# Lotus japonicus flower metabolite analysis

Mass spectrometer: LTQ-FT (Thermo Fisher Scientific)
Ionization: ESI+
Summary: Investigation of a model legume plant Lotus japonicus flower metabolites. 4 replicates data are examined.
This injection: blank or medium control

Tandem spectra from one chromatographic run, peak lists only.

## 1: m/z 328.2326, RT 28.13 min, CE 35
m/z 283.161 100; 284.284 12.

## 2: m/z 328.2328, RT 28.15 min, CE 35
m/z 283.122 100; 284.128 12.

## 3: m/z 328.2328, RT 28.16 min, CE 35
m/z 283.157 100; 284.251 11.

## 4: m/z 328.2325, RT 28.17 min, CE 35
m/z 283.181 100; 284.163 12.

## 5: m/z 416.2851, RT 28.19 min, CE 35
m/z 133.093 2; 177.076 2; 371.209 100; 372.263 15.

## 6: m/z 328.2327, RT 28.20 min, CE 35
m/z 283.140 100; 284.273 11.

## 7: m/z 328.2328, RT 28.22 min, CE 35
m/z 283.161 100; 284.253 11.

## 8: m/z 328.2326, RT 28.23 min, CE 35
m/z 283.186 100; 284.166 13.

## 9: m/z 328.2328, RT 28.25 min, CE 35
m/z 283.121 100; 284.119 13.

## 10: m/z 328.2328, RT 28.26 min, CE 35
m/z 283.150 100; 284.273 12.

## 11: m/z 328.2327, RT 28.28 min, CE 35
m/z 283.189 100; 284.278 13.

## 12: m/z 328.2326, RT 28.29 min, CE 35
m/z 283.103 100; 284.224 13.

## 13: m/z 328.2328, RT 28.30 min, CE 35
m/z 283.181 100; 284.283 12.

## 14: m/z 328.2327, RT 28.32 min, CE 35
m/z 283.150 100; 284.130 12.

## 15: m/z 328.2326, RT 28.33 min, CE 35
m/z 283.145 100; 284.151 12.

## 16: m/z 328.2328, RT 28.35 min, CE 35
m/z 283.184 100; 284.205 12.

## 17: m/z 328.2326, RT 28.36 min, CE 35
m/z 283.126 100; 284.140 11.

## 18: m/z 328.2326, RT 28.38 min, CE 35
m/z 283.188 100; 284.157 11.

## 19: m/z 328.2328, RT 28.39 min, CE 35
m/z 283.189 100; 284.268 10.

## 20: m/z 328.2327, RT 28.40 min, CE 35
m/z 283.100 100; 284.223 13.

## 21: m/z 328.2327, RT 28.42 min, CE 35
m/z 283.128 100; 284.186 12.

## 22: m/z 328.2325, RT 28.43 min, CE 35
m/z 283.098 100; 284.128 12.

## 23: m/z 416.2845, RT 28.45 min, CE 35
m/z 133.152 2; 177.181 2; 371.221 100; 372.301 14.

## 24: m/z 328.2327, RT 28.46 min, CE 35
m/z 283.143 100; 284.180 11.

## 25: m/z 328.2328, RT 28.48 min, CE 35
m/z 283.111 100; 284.182 12.

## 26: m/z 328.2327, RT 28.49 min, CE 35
m/z 283.121 100; 284.111 13.

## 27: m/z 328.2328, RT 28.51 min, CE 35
m/z 283.140 100; 284.179 10.

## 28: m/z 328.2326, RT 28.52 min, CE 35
m/z 283.113 100; 284.127 12.

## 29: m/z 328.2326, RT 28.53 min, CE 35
m/z 283.119 100; 284.204 12.

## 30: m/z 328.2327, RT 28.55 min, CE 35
m/z 283.127 100; 284.118 13.

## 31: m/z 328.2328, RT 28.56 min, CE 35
m/z 283.148 100; 284.169 11.

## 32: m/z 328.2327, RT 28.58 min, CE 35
m/z 283.133 100; 284.146 12.

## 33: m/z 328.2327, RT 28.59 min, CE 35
m/z 283.179 100; 284.272 11.

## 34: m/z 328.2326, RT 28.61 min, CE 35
m/z 283.180 100; 284.267 13.

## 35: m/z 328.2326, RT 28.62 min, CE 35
m/z 283.159 100; 284.197 12.

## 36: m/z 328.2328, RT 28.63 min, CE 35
m/z 283.170 100; 284.259 12.

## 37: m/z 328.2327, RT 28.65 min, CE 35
m/z 283.153 100; 284.209 11.

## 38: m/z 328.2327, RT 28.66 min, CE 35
m/z 283.125 100; 284.219 12.

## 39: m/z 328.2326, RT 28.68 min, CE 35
m/z 283.162 100; 284.274 11.

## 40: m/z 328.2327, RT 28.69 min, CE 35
m/z 283.169 100; 284.264 11.

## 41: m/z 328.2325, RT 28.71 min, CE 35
m/z 283.099 100; 284.135 12.

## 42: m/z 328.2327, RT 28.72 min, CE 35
m/z 283.140 100; 284.197 11.

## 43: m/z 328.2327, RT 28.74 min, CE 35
m/z 283.146 100; 284.276 11.

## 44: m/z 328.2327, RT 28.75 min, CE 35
m/z 283.087 100; 284.188 13.

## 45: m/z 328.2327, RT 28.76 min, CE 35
m/z 283.167 100; 284.190 11.

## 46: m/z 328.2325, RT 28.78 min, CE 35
m/z 283.112 100; 284.144 12.

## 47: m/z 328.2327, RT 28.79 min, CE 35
m/z 283.118 100; 284.142 12.

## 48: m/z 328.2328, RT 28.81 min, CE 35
m/z 283.156 100; 284.273 11.

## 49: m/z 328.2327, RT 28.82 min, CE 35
m/z 283.140 100; 284.110 12.

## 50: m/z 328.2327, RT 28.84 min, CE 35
m/z 283.090 100; 284.087 13.

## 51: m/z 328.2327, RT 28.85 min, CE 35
m/z 283.154 100; 284.257 11.

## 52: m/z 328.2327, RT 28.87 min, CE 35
m/z 283.169 100; 284.147 12.

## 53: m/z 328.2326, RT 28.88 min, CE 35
m/z 283.167 100; 284.166 11.

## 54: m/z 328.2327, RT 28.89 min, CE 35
m/z 283.126 100; 284.190 14.

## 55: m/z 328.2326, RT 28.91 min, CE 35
m/z 283.199 100; 284.281 11.

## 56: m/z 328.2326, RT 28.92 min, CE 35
m/z 283.144 100; 284.281 11.

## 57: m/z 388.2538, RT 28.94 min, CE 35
m/z 371.186 100; 372.287 15.

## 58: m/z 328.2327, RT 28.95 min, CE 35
m/z 283.184 100; 284.272 12.

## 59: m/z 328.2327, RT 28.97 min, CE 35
m/z 283.132 100; 284.105 12.

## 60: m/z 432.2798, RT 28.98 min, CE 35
m/z 415.200 100; 416.199 19.
